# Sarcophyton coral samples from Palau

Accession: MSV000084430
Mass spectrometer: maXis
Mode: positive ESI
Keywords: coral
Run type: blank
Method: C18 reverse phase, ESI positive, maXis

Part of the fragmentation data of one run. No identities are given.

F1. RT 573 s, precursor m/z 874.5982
[85.0660,61];
[207.9785,999];
[226.9327,47];
[284.7959,42];
[429.2743,51];
[667.6016,263];
[668.6057,182];
[685.6103,47];
[689.5861,106];
[787.5648,92];
[788.5642,70];
[813.5768,132];
[814.5720,42];
[872.6619,73];
[874.5930,410]

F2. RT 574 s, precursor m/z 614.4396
[165.0287,18];
[181.0636,19];
[184.8684,75];
[195.0883,20];
[216.9110,24];
[226.9345,29];
[242.8308,23];
[284.8000,50];
[359.2191,51];
[372.1717,20];
[377.2312,17];
[389.1797,20];
[390.1833,33];
[502.3145,261];
[503.3115,37];
[555.0116,16];
[611.4177,20];
[612.5150,22];
[614.4390,999]

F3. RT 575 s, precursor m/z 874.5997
[85.0665,55];
[120.9378,123];
[207.9779,999];
[208.9785,41];
[284.8015,53];
[360.2811,40];
[667.6011,339];
[668.6101,212];
[686.6221,68];
[689.5827,168];
[690.5898,89];
[787.5662,218];
[788.5641,168];
[813.5909,74];
[814.5815,63];
[872.5928,46];
[872.6602,105];
[874.5967,517]

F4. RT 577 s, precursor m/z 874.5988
[85.0714,40];
[97.0709,47];
[120.9367,44];
[127.1213,57];
[207.9793,999];
[208.9831,44];
[329.1587,43];
[352.7963,41];
[667.6079,220];
[668.6092,171];
[686.6196,88];
[689.5884,104];
[690.5916,80];
[707.5880,45];
[787.5641,124];
[788.5790,58];
[813.5827,72];
[814.5765,65];
[871.6600,49];
[872.5829,41];
[872.6484,125];
[874.6060,383]

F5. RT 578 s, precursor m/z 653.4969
[90.9468,12];
[119.0548,18];
[120.9393,8];
[158.9409,8];
[184.8709,38];
[216.9066,8];
[233.0693,10];
[279.0686,9];
[280.8820,9];
[284.7971,18];
[371.2313,39];
[372.2270,8];
[423.3597,8];
[446.6982,11];
[651.4854,11];
[653.4965,999]

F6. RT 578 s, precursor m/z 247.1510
[107.0301,97];
[124.0587,999];
[125.0643,54];
[148.0622,193];
[165.0899,122]

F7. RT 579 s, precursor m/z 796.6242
[86.0628,117];
[146.9563,41];
[184.0525,999];
[591.5704,62];
[592.5701,41];
[737.5511,207];
[738.5499,141];
[796.6195,325]

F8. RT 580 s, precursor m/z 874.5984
[146.9573,67];
[189.9661,44];
[207.9788,999];
[336.9168,40];
[667.6069,303];
[668.6090,172];
[685.6190,64];
[686.6151,76];
[689.5841,107];
[690.5906,61];
[785.5405,47];
[787.5596,83];
[788.5717,69];
[813.5785,118];
[814.5867,102];
[872.6611,61];
[874.5983,373]

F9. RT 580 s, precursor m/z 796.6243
[86.0636,40];
[124.9709,49];
[146.9549,88];
[184.0526,999];
[185.0557,73];
[284.8018,53];
[591.5704,111];
[592.5755,49];
[613.5549,75];
[614.5569,57];
[735.5244,53];
[737.5502,290];
[738.5490,128];
[739.5607,41];
[796.6226,296]

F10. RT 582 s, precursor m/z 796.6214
[146.9576,141];
[184.0526,999];
[591.5692,75];
[592.5739,57];
[735.5245,48];
[737.5470,245];
[738.5443,123];
[739.5629,52];
[796.6229,277]

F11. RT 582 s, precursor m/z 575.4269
[80.9151,6];
[90.9459,7];
[101.0419,6];
[119.0583,7];
[163.0481,6];
[200.9324,10];
[237.1307,21];
[253.1255,15];
[284.8003,11];
[295.1764,125];
[339.1826,9];
[341.1995,21];
[346.7840,6];
[437.2018,7];
[531.3863,6];
[533.3990,24];
[534.3775,13];
[572.0321,8];
[573.3484,7];
[573.3948,9];
[573.4828,10];
[575.4266,999]

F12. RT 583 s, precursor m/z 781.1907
[107.9371,33];
[146.9532,19];
[184.0523,60];
[185.0600,31];
[195.0839,17];
[225.0269,34];
[226.9354,25];
[283.0362,20];
[299.0558,17];
[301.0466,24];
[342.7594,29];
[346.7759,18];
[355.0605,26];
[356.0609,23];
[357.0580,39];
[360.0206,17];
[361.0164,16];
[429.0826,17];
[723.5298,20];
[779.5169,16];
[779.5475,24];
[781.1924,999]

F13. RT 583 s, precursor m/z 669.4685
[107.9353,28];
[115.0842,30];
[147.9866,38];
[162.8841,25];
[163.8845,19];
[173.1288,21];
[185.1073,17];
[190.8842,17];
[226.9295,22];
[252.8566,16];
[284.8006,79];
[285.8019,23];
[541.4822,27];
[542.4894,23];
[560.4980,24];
[622.0222,94];
[666.5065,44];
[667.3609,17];
[667.4382,19];
[667.5001,29];
[667.5714,17];
[669.4658,999]

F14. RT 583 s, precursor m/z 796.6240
[146.9568,118];
[184.0513,999];
[185.0560,128];
[284.8026,44];
[591.5797,48];
[592.5704,54];
[735.5286,50];
[737.5490,397];
[738.5507,152];
[739.5653,49];
[794.6134,52];
[796.6253,398]

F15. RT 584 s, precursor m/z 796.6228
[146.9563,137];
[184.0520,999];
[352.7922,43];
[591.5665,67];
[592.5759,62];
[735.5449,44];
[737.5499,278];
[738.5544,146];
[796.6226,250]

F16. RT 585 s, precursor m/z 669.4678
[147.9867,30];
[225.0280,27];
[226.9338,46];
[284.8007,228];
[286.8031,29];
[342.7577,35];
[352.7893,42];
[541.4868,35];
[542.4929,35];
[548.5400,40];
[622.0297,234];
[666.5010,63];
[667.5126,106];
[669.4697,999]

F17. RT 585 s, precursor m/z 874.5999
[99.0850,43];
[120.9390,56];
[207.9796,999];
[216.9047,42];
[284.8020,42];
[667.6018,204];
[668.6062,136];
[685.6218,49];
[686.6133,57];
[689.5838,78];
[787.5623,113];
[788.5728,68];
[813.5897,59];
[814.5767,61];
[872.6733,77];
[874.5984,332]

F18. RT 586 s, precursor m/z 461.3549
[90.9465,66];
[107.0555,42];
[119.0590,32];
[120.9591,35];
[133.9576,40];
[151.0865,34];
[158.9401,65];
[184.8672,138];
[459.3287,40];
[459.4103,56];
[461.3548,999]

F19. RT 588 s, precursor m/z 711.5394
[158.9405,24];
[182.0338,14];
[184.8694,14];
[237.0935,13];
[271.1086,11];
[284.7955,11];
[285.8047,11];
[339.2852,10];
[342.7603,11];
[425.2440,11];
[429.2778,14];
[496.2618,10];
[551.3283,11];
[607.3955,11];
[708.1694,11];
[709.1653,22];
[709.4964,15];
[711.5406,999]

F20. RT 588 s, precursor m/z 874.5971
[120.9370,60];
[146.9563,51];
[158.9394,45];
[207.9791,999];
[216.9051,63];
[284.8068,52];
[352.7906,46];
[667.6072,256];
[668.6010,151];
[669.6136,63];
[685.6111,51];
[689.5903,103];
[690.5953,47];
[691.6152,49];
[787.5634,146];
[788.5706,96];
[813.5922,108];
[814.5737,121];
[814.6298,63];
[872.5652,82];
[872.6364,83];
[874.6016,469]

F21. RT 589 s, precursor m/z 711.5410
[90.9442,9];
[123.0115,11];
[158.9375,8];
[184.8656,16];
[200.9342,12];
[218.9015,9];
[226.9370,8];
[282.8096,9];
[284.7926,8];
[326.9030,8];
[336.9204,9];
[379.2619,7];
[389.1999,7];
[429.2744,15];
[549.3381,7];
[551.3214,14];
[596.4572,7];
[607.3836,7];
[663.4504,15];
[708.1780,11];
[709.3635,10];
[711.5405,999]

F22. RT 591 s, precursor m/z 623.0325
[289.9308,65];
[290.9138,49];
[311.9372,38];
[331.9423,90];
[351.9518,77];
[353.9459,39];
[373.9557,39];
[393.9622,204];
[395.9584,50];
[413.9698,114];
[415.9653,112];
[455.9821,160];
[457.9793,59];
[475.9895,209];
[477.9855,316];
[478.9862,39];
[540.0037,792];
[541.0061,91];
[558.0149,246];
[623.0320,999]

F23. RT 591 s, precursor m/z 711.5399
[181.0618,17];
[184.8655,40];
[197.0578,21];
[235.0812,16];
[279.0726,46];
[284.8011,33];
[297.0840,15];
[309.1654,16];
[315.1806,26];
[346.7797,20];
[352.7938,19];
[495.2662,23];
[497.2714,15];
[551.3323,25];
[607.3972,17];
[664.4630,26];
[708.1732,21];
[708.4178,15];
[709.1627,15];
[709.4743,18];
[709.5298,15];
[711.5402,999]

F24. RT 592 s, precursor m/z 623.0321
[125.9632,40];
[269.9242,37];
[289.9306,46];
[290.9138,43];
[331.9444,107];
[351.9499,79];
[353.9472,37];
[371.9609,35];
[373.9573,37];
[393.9629,194];
[413.9704,120];
[415.9667,133];
[455.9838,193];
[457.9813,54];
[475.9882,189];
[477.9855,332];
[540.0037,821];
[541.0082,93];
[558.0148,280];
[559.0182,40];
[623.0317,999]

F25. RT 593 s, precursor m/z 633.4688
[158.9409,33];
[184.8667,10];
[226.9339,14];
[295.1754,23];
[311.1672,11];
[353.2200,74];
[354.2239,8];
[358.0648,8];
[409.1716,9];
[438.2030,7];
[521.3044,10];
[522.3062,9];
[523.3213,8];
[524.3204,15];
[591.4182,10];
[592.4247,10];
[631.4706,11];
[631.5449,13];
[633.4693,999]

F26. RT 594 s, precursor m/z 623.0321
[269.9212,46];
[289.9302,71];
[329.9476,42];
[331.9437,112];
[351.9515,86];
[373.9545,41];
[393.9632,221];
[413.9697,132];
[415.9642,149];
[455.9824,176];
[457.9770,58];
[475.9897,207];
[477.9849,369];
[540.0038,870];
[541.0085,99];
[558.0139,321];
[623.0313,999]

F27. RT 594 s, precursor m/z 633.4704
[158.9400,19];
[162.9728,9];
[216.9059,11];
[223.0768,13];
[226.9337,16];
[253.1244,9];
[284.8072,9];
[295.1781,9];
[307.0973,10];
[311.1729,9];
[312.0244,9];
[323.1408,10];
[353.2214,73];
[354.2260,9];
[375.2116,16];
[409.1776,14];
[521.3066,26];
[523.3241,13];
[591.4297,24];
[631.5024,19];
[633.4698,999]

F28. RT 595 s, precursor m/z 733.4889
[193.0655,28];
[207.0824,46];
[217.0681,33];
[233.0632,34];
[235.0770,37];
[239.0715,36];
[251.0776,27];
[279.0710,167];
[284.7956,38];
[297.0853,102];
[383.3570,47];
[561.3371,72];
[562.3394,43];
[618.3984,31];
[621.3580,38];
[673.4664,154];
[674.4680,55];
[675.4667,52];
[698.4917,45];
[730.5266,158];
[731.5265,96];
[733.4896,999]

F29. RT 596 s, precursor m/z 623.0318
[289.9298,58];
[290.9134,40];
[291.9257,50];
[329.9498,39];
[331.9436,122];
[351.9495,81];
[353.9465,56];
[393.9627,212];
[413.9710,122];
[415.9653,116];
[455.9806,201];
[457.9802,66];
[475.9893,178];
[477.9853,339];
[540.0043,903];
[541.0048,84];
[558.0139,286];
[623.0320,999]

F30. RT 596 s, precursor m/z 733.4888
[90.9438,39];
[158.9414,31];
[184.0524,32];
[226.9362,41];
[233.0618,48];
[235.0792,54];
[261.0556,47];
[279.0717,170];
[280.0803,36];
[297.0865,141];
[298.0846,29];
[353.1455,59];
[383.3614,80];
[449.2126,32];
[561.3477,37];
[562.3453,32];
[621.3629,81];
[673.4654,171];
[674.4661,111];
[730.5290,187];
[731.5280,139];
[733.4867,999]

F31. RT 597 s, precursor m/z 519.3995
[237.1293,103];
[238.1328,8];
[477.3499,23];
[478.3525,8];
[519.3986,999]

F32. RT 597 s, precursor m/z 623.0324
[289.9301,44];
[331.9435,79];
[351.9512,45];
[353.9464,42];
[393.9638,150];
[413.9681,92];
[415.9676,99];
[455.9814,133];
[457.9755,48];
[475.9886,158];
[477.9845,284];
[478.9841,38];
[540.0043,796];
[541.0069,87];
[558.0145,275];
[623.0318,999]

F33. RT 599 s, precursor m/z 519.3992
[80.9136,9];
[131.0066,7];
[146.8837,6];
[158.9392,15];
[161.0743,8];
[179.0816,10];
[184.8657,21];
[190.8819,13];
[191.0094,7];
[237.1281,103];
[238.1351,18];
[280.2561,7];
[286.8073,6];
[343.1838,6];
[348.1717,6];
[355.1799,6];
[477.3488,22];
[478.3486,10];
[517.3242,10];
[517.3741,23];
[517.4412,9];
[519.3993,999]

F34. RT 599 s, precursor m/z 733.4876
[147.0902,121];
[158.9390,108];
[161.1151,71];
[175.1272,67];
[184.8690,91];
[215.0539,71];
[226.9333,87];
[233.0634,90];
[239.0722,88];
[251.0753,92];
[279.0718,449];
[280.0793,102];
[289.1338,96];
[297.0851,195];
[353.1515,70];
[383.3600,120];
[561.3336,89];
[673.4653,123];
[674.4676,89];
[730.5262,269];
[731.5267,152];
[733.4875,999]

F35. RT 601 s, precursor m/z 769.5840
[158.9406,14];
[184.0518,319];
[185.0551,17];
[226.9346,24];
[284.7967,17];
[769.5833,999]

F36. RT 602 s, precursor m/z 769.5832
[90.9444,24];
[184.0515,346];
[205.0665,16];
[216.9008,19];
[234.1341,20];
[268.1057,15];
[284.8012,31];
[308.1425,14];
[371.2473,23];
[437.2093,15];
[767.6189,18];
[769.5836,999]

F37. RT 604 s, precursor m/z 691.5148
[184.8735,10];
[190.8820,34];
[209.0601,9];
[216.9047,23];
[216.9685,6];
[287.1460,6];
[341.1585,8];
[342.7592,10];
[355.1793,8];
[356.1951,7];
[357.1922,9];
[411.2610,30];
[412.2691,18];
[649.4492,10];
[689.4921,13];
[691.5143,999]

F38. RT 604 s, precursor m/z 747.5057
[184.0520,67];
[205.0659,89];
[207.0805,21];
[233.0655,29];
[234.0727,24];
[251.0761,304];
[252.0794,36];
[269.0874,93];
[383.3627,34];
[463.2268,21];
[575.3538,65];
[576.3782,17];
[632.4106,17];
[635.3710,49];
[636.3918,20];
[687.4842,108];
[688.4962,60];
[689.4967,19];
[744.0489,54];
[744.5466,212];
[745.5469,111];
[747.5049,999]

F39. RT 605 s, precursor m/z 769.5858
[158.9438,57];
[184.0518,999];
[185.0546,43];
[223.0806,46];
[251.0761,122];
[269.0882,67];
[270.0889,57];
[308.1359,82];
[311.1008,46];
[367.1974,42];
[371.2415,62];
[381.2104,54];
[437.1830,94];
[666.5333,70];
[703.4755,53];
[704.4500,45];
[769.5885,931]

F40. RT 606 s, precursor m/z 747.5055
[184.0506,83];
[205.0685,75];
[223.0798,26];
[233.0631,56];
[251.0767,289];
[252.0793,59];
[269.0867,177];
[308.1377,29];
[463.2209,32];
[575.3524,46];
[576.3619,30];
[635.3790,29];
[684.5201,48];
[685.5419,30];
[687.4852,115];
[688.4933,60];
[744.0501,58];
[744.4662,27];
[744.5413,442];
[745.0596,34];
[745.5467,262];
[747.5057,999]

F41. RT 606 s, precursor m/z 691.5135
[109.0699,12];
[161.1135,11];
[181.0634,11];
[183.0457,12];
[185.8731,14];
[190.8803,35];
[284.8021,22];
[352.7972,14];
[354.2151,14];
[355.1763,13];
[357.1629,12];
[357.1936,19];
[359.2514,14];
[373.1949,11];
[389.1930,12];
[411.2606,62];
[507.2101,12];
[688.4222,13];
[689.4000,12];
[689.5018,16];
[689.6069,13];
[691.5133,999]

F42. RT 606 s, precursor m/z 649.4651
[213.0558,81];
[423.1934,62];
[477.3156,62];
[535.3204,134];
[536.3203,85];
[537.3373,50];
[589.4407,110];
[647.4489,999];
[649.4645,500]

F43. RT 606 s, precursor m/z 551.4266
[80.9136,24];
[90.9437,66];
[158.9420,43];
[184.8676,38];
[193.0643,24];
[223.0439,36];
[237.0928,32];
[295.1775,117];
[296.1801,27];
[296.3188,168];
[298.3319,30];
[323.2898,27];
[379.1971,24];
[381.1790,23];
[385.2574,24];
[509.3779,27];
[549.3682,37];
[551.4263,999]

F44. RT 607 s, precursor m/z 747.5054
[184.0517,81];
[187.0553,22];
[205.0670,38];
[223.0772,21];
[233.0640,82];
[251.0760,251];
[252.0801,34];
[269.0876,259];
[270.0935,27];
[308.1375,30];
[463.2304,26];
[515.3307,29];
[572.3925,29];
[575.3517,68];
[635.3768,48];
[684.5210,51];
[687.4817,145];
[688.4880,80];
[689.4948,24];
[744.5414,370];
[745.5414,188];
[747.5046,999]

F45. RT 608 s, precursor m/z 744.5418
[149.1086,47];
[184.0555,66];
[187.0541,63];
[205.0676,117];
[223.0797,47];
[233.0646,240];
[251.0753,417];
[252.0816,62];
[269.0872,499];
[270.0880,79];
[308.1342,83];
[572.3940,68];
[575.3590,131];
[576.3610,52];
[632.4055,83];
[635.3846,75];
[684.5161,97];
[685.5200,94];
[687.4849,311];
[688.4886,147];
[742.5261,254];
[744.5403,999]

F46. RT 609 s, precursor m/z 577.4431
[237.1304,20];
[253.1260,8];
[295.1752,114];
[296.1781,17];
[535.3964,28];
[536.4024,9];
[577.4429,999]

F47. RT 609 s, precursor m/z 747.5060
[184.0529,119];
[205.0675,37];
[233.0621,117];
[251.0763,342];
[252.0816,45];
[262.1283,32];
[269.0881,183];
[270.0918,45];
[308.1361,72];
[381.2151,29];
[383.3584,40];
[572.3899,47];
[575.3548,73];
[635.3834,71];
[684.5201,83];
[685.5129,46];
[687.4827,163];
[688.4861,63];
[744.0544,46];
[744.5402,684];
[745.5461,427];
[747.5034,999]

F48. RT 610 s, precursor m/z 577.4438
[184.8650,6];
[191.0847,6];
[237.1287,23];
[253.1245,14];
[295.1767,136];
[296.1768,25];
[296.3175,6];
[535.3990,20];
[536.3934,9];
[575.4268,14];
[577.4445,999]

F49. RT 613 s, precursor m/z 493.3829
[90.9433,37];
[158.9393,30];
[269.1231,164];
[325.2028,26];
[381.2524,638];
[382.2573,227];
[493.3819,999]

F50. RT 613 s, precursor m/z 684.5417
[158.9412,80];
[161.0358,112];
[179.0468,133];
[189.0319,68];
[207.0480,161];
[208.0475,73];
[223.0788,43];
[225.0579,999];
[226.0600,216];
[243.0704,222];
[355.2033,117];
[365.1486,55];
[468.3286,40];
[667.7060,41]

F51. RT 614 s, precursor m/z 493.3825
[90.9436,38];
[158.9451,35];
[163.0495,38];
[184.8678,37];
[219.0841,28];
[269.1210,245];
[270.1220,29];
[295.1464,23];
[318.7787,62];
[319.1791,25];
[336.7922,46];
[355.1800,41];
[381.2548,578];
[381.7932,26];
[382.2538,144];
[383.2673,27];
[423.1856,37];
[426.7993,35];
[491.2719,35];
[491.3530,25];
[491.4097,23];
[493.3817,999]

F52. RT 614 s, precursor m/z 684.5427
[158.9398,48];
[179.0480,48];
[207.0456,233];
[225.0573,999];
[226.0620,152];
[237.1007,51];
[243.0704,132];
[264.1099,166];
[267.0710,45];
[284.8022,58];
[352.7940,45];
[355.2068,89];
[399.2328,45];
[467.3349,61]

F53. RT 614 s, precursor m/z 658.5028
[161.0364,61];
[179.0485,112];
[189.0330,49];
[197.0607,63];
[207.0463,215];
[225.0578,895];
[226.0623,80];
[243.0712,67];
[377.1851,130];
[434.2453,80];
[437.2072,38];
[489.3140,324];
[490.3184,67];
[544.3582,37];
[546.3740,201];
[547.3786,51];
[549.3376,248];
[550.3439,67];
[601.4441,411];
[602.4465,152];
[656.4907,121];
[658.5032,999]

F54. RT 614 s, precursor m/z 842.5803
[123.0549,56];
[132.0764,39];
[191.0130,37];
[216.9023,50];
[282.1375,36];
[291.1451,45];
[300.1562,38];
[339.1797,44];
[340.1870,36];
[346.1575,257];
[364.1727,59];
[371.2508,37];
[457.2606,55];
[559.5048,37];
[782.5633,151];
[783.5405,43];
[783.5920,165];
[784.5889,69];
[787.5676,48];
[839.6172,48];
[839.7071,43];
[842.5790,999]

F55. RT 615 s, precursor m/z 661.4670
[161.0360,27];
[179.0488,22];
[197.0610,20];
[207.0461,52];
[225.0578,444];
[226.0623,41];
[243.0695,31];
[377.1877,27];
[434.2483,41];
[437.2073,19];
[489.3154,108];
[490.3223,25];
[546.3744,113];
[547.3787,42];
[549.3375,144];
[550.3401,33];
[601.4424,151];
[602.4460,69];
[658.5029,453];
[659.5052,259];
[661.4665,999]

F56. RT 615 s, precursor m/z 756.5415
[246.1403,14];
[256.1191,33];
[274.1297,22];
[292.1415,20];
[302.1274,35];
[320.1379,189];
[321.1444,30];
[460.2828,13];
[472.2634,23];
[473.2668,14];
[584.3941,48];
[585.4109,19];
[644.4116,51];
[645.4180,20];
[654.4233,28];
[655.4339,18];
[666.4279,13];
[696.5201,114];
[697.5208,39];
[698.5249,13];
[753.5612,16];
[756.5421,999]

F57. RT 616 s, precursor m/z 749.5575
[184.0511,52];
[190.8801,14];
[251.0751,27];
[320.1383,29];
[341.1951,9];
[347.2456,12];
[361.2684,13];
[383.3545,10];
[469.3062,25];
[470.3112,8];
[575.3591,9];
[576.3977,10];
[661.4592,9];
[666.5300,11];
[667.5447,11];
[687.4827,15];
[688.5074,40];
[689.5284,15];
[746.5359,17];
[746.5801,16];
[747.5021,66];
[749.5580,999]

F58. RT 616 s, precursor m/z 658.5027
[161.0353,29];
[179.0470,35];
[181.0631,33];
[207.0466,90];
[225.0578,535];
[226.0617,32];
[284.7991,28];
[325.2051,28];
[377.1809,36];
[434.2461,55];
[489.3145,98];
[490.3138,23];
[546.3743,179];
[547.3746,52];
[548.3768,26];
[549.3356,182];
[601.4444,152];
[602.4477,27];
[656.4900,82];
[658.5021,999]

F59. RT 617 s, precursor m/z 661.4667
[136.0350,14];
[161.0334,17];
[179.0502,34];
[181.0607,29];
[184.8677,31];
[197.0587,19];
[207.0474,41];
[225.0586,163];
[226.0629,33];
[337.1880,26];
[377.1861,20];
[437.2097,35];
[489.3176,90];
[490.3227,37];
[546.3747,69];
[549.3343,118];
[550.3441,56];
[601.4429,120];
[602.4414,34];
[658.5034,185];
[659.5042,96];
[661.4659,999]

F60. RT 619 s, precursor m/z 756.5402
[109.0706,13];
[161.1106,21];
[173.1314,18];
[226.9292,15];
[256.1168,28];
[274.1287,35];
[302.1237,28];
[320.1375,101];
[321.1396,34];
[383.3611,21];
[472.2626,19];
[501.3113,13];
[584.3926,74];
[585.3961,13];
[644.4141,55];
[645.4120,27];
[696.5189,114];
[697.5295,43];
[698.5196,14];
[753.5105,15];
[753.5835,19];
[756.5397,999]

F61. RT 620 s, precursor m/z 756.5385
[97.0682,15];
[147.0876,17];
[161.1092,19];
[184.0504,13];
[216.0755,19];
[226.9329,14];
[230.1352,13];
[302.1281,20];
[320.1380,48];
[321.1410,23];
[409.3796,18];
[425.2001,17];
[472.2621,23];
[584.3896,15];
[644.4118,66];
[645.4153,27];
[646.4294,18];
[696.5211,37];
[697.5215,29];
[753.4930,12];
[753.5601,12];
[756.5383,999]

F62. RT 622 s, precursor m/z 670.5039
[253.0953,12];
[334.1172,16];
[446.2441,94];
[447.2453,14];
[558.3761,259];
[559.3766,83];
[560.3811,16];
[629.3683,14];
[668.3608,11];
[670.5026,999]

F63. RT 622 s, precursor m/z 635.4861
[136.9955,14];
[184.8689,18];
[195.0796,43];
[226.9360,20];
[324.3528,18];
[353.2191,46];
[463.2968,25];
[575.4319,146];
[576.4421,20];
[577.4294,17];
[593.4377,17];
[632.4944,16];
[632.5486,18];
[633.1458,48];
[633.4402,47];
[635.4866,999]
